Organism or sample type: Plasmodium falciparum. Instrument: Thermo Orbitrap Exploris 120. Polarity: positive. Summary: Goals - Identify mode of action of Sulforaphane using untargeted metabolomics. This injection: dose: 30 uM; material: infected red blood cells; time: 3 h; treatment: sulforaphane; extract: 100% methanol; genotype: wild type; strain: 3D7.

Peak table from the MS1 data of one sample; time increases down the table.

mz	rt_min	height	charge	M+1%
249.637	11.63	3.6e5	-	-
343.296	11.63	3.1e5	-	-
774.601	11.63	3.1e5	-	-
178.009	11.63	3.0e5	-	-
371.036	11.63	2.8e5	-	-
394.150	11.63	2.6e5	-	-
226.180	11.63	2.6e5	-	-
285.035	11.63	2.4e5	-	-
698.255	11.64	3.5e5	-	-
213.123	11.64	3.0e5	-	-
343.307	11.64	2.7e5	-	-
265.886	11.66	8.1e5	-	-
203.114	11.66	6.1e5	-	-
390.199	11.66	5.1e5	-	-
333.151	11.66	3.0e5	-	-
216.063	11.66	2.6e5	-	-
699.256	11.66	2.6e5	-	-
86.060	11.67	9.7e5	-	-
420.147	11.67	3.5e5	-	-
326.049	11.67	3.0e5	-	-
315.159	11.67	2.8e5	-	-
233.066	11.67	2.3e5	-	-
155.043	11.69	1.0e6	-	-
87.055	11.69	7.9e5	-	-
359.156	11.69	3.9e5	-	-
227.168	11.69	3.6e5	-	-
227.181	11.69	3.4e5	-	-
414.164	11.70	9.0e5	-	-
453.361	11.70	8.1e5	1	31
248.160	11.70	6.9e5	-	-
231.104	11.70	6.5e5	-	-
231.090	11.70	5.9e5	-	-
617.180	11.70	5.7e5	-	-
453.370	11.70	3.7e5	-	-
231.108	11.70	3.2e5	-	-
428.276	11.70	3.1e5	-	-
412.797	11.70	2.9e5	-	-
207.124	11.70	2.6e5	-	-
487.205	11.70	2.5e5	-	-
453.364	11.72	9.3e5	1	27
418.291	11.72	9.0e5	1	28
177.025	11.72	5.6e5	-	-
330.073	11.72	4.2e5	-	-
441.174	11.72	2.6e5	-	-
684.683	11.72	2.6e5	-	-
446.323	11.72	2.6e5	-	-
453.377	11.72	2.3e5	-	-
227.677	11.73	9.7e5	-	-
340.273	11.73	7.4e5	-	-
349.767	11.73	5.6e5	-	-
227.183	11.73	4.3e5	-	-
253.080	11.73	4.1e5	-	-
526.373	11.73	3.7e5	-	-
348.257	11.73	3.5e5	-	-
84.081	11.73	3.2e5	-	-
309.129	11.73	3.0e5	-	-
178.059	11.73	2.5e5	-	-
616.177	11.75	1.6e6	-	-
95.060	11.75	7.3e5	-	-
232.095	11.75	6.5e5	-	-
413.790	11.75	4.0e5	-	-
797.109	11.75	3.7e5	-	-
257.153	11.75	3.6e5	-	-
331.111	11.75	3.3e5	-	-
149.128	11.75	3.3e5	-	-
185.116	11.75	2.9e5	-	-
229.182	11.75	2.9e5	-	-
70.065	11.75	2.9e5	-	-
347.167	11.75	2.5e5	-	-
113.071	11.75	2.5e5	-	-
99.055	11.75	2.4e5	-	-
112.087	11.78	7.1e5	-	-
213.048	11.78	4.6e5	-	-
340.241	11.78	2.9e5	-	-
394.099	11.78	2.3e5	-	-
724.570	11.80	1.7e6	1	49
422.172	11.80	4.6e5	-	-
429.112	11.80	4.1e5	-	-
451.094	11.80	3.4e5	-	-
341.218	11.80	3.3e5	-	-
195.123	11.80	3.2e5	-	-
340.774	11.80	2.8e5	-	-
457.266	11.80	2.8e5	-	-
191.066	11.81	9.7e5	-	-
186.124	11.81	3.6e5	-	-
475.873	11.81	2.9e5	-	-
469.339	11.81	2.8e5	-	-
855.475	11.81	2.3e5	-	-
243.170	11.81	2.3e5	-	-
235.092	11.83	6.3e5	-	-
213.095	11.83	3.2e5	-	-
340.747	11.83	2.8e5	-	-
372.117	11.83	2.7e5	-	-
279.159	11.83	2.3e5	-	-
283.046	11.84	1.6e6	-	-
760.536	11.84	2.5e5	-	-
353.114	11.86	5.8e5	-	-
410.769	11.86	5.3e5	2	42
468.029	11.86	4.3e5	-	-
367.165	11.86	4.0e5	-	-
453.327	11.87	8.2e5	-	-
424.065	11.87	5.6e5	-	-
340.249	11.87	5.4e5	-	-
340.242	11.87	3.4e5	-	-
453.316	11.87	3.2e5	-	-
465.078	11.87	2.7e5	-	-
349.265	11.89	1.5e6	-	-
305.027	11.89	1.1e6	-	-
446.047	11.89	6.6e5	-	-
495.260	11.89	3.7e5	-	-
228.173	11.89	3.6e5	-	-
369.239	11.89	2.6e5	-	-
565.084	11.89	2.6e5	-	-
158.165	11.90	1.2e6	-	-
497.337	11.90	3.8e5	-	-
275.172	11.90	2.2e5	-	-
324.059	11.92	1.6e6	1	11
89.071	11.92	1.4e6	-	-
164.008	11.92	1.0e6	-	-
272.233	11.92	6.2e5	-	-
229.182	11.92	3.7e5	-	-
346.041	11.92	3.1e5	-	-
307.212	11.92	2.9e5	-	-
490.010	11.92	2.3e5	-	-
244.191	11.92	2.2e5	-	-
499.405	11.93	9.8e5	-	-
327.009	11.93	8.6e5	-	-
782.568	11.93	3.4e5	-	-
423.183	11.93	3.0e5	-	-
319.161	11.93	2.5e5	-	-
375.239	11.93	2.3e5	-	-
185.990	11.95	8.8e5	-	-
432.307	11.95	8.5e5	-	-
250.093	11.95	6.7e5	-	-
236.073	11.95	3.6e5	-	-
401.150	11.95	3.3e5	-	-
340.774	11.95	2.9e5	-	-
198.149	11.95	2.6e5	-	-
319.072	11.96	1.6e6	-	-
207.972	11.96	7.0e5	-	-
146.165	11.96	5.2e5	-	-
333.169	11.96	5.0e5	-	-
348.991	11.96	4.0e5	-	-
116.071	11.96	3.3e5	-	-
292.249	11.96	2.7e5	-	-
656.253	11.96	2.3e5	-	-
122.081	11.98	1.7e6	-	-
340.246	11.98	6.6e5	-	-
250.051	11.98	6.3e5	-	-
76.039	11.98	6.1e5	-	-
198.085	11.98	5.7e5	-	-
89.107	11.98	5.4e5	-	-
341.054	11.98	4.0e5	-	-
247.965	11.98	2.8e5	-	-
679.481	11.98	2.3e5	-	-
91.095	11.98	2.2e5	-	-
521.163	11.99	2.0e6	1	19
445.165	11.99	1.7e6	1	13
610.233	11.99	1.1e6	1	28
597.161	11.99	6.1e5	1	26
352.701	12.01	4.9e5	-	-
276.728	12.01	4.5e5	-	-
128.953	12.01	4.4e5	-	-
732.251	12.01	3.4e5	-	-
405.200	12.01	2.6e5	-	-
686.230	12.01	2.5e5	-	-
433.310	12.02	2.5e5	-	-
395.215	12.04	2.2e6	1	18
252.131	12.04	1.6e6	-	-
389.132	12.04	7.1e5	1	17
305.949	12.04	4.2e5	-	-
186.912	12.04	2.9e5	-	-
72.044	12.05	5.3e5	-	-
283.967	12.05	3.1e5	-	-
285.144	12.05	2.9e5	-	-
176.103	12.07	1.8e6	-	-
318.202	12.07	6.7e5	-	-
159.076	12.07	6.1e5	-	-
298.097	12.07	4.2e5	-	-
248.088	12.07	3.3e5	-	-
453.316	12.07	2.8e5	-	-
118.061	12.08	2.3e5	-	-
285.743	12.10	4.3e5	-	-
340.273	12.11	5.2e5	-	-
192.032	12.11	3.5e5	-	-
309.095	12.11	2.3e5	-	-
83.060	12.13	2.3e5	-	-
240.925	12.14	6.8e5	-	-
130.097	12.14	2.8e5	-	-
687.201	12.14	2.6e5	-	-
213.178	12.14	2.6e5	-	-
276.196	12.16	1.2e6	1	20
556.838	12.16	4.1e5	-	-
340.748	12.16	3.1e5	-	-
436.879	12.16	2.6e5	-	-
480.843	12.17	1.0e6	-	-
458.861	12.17	7.8e5	-	-
270.083	12.17	7.7e5	-	-
578.820	12.17	4.3e5	-	-
338.902	12.17	3.4e5	-	-
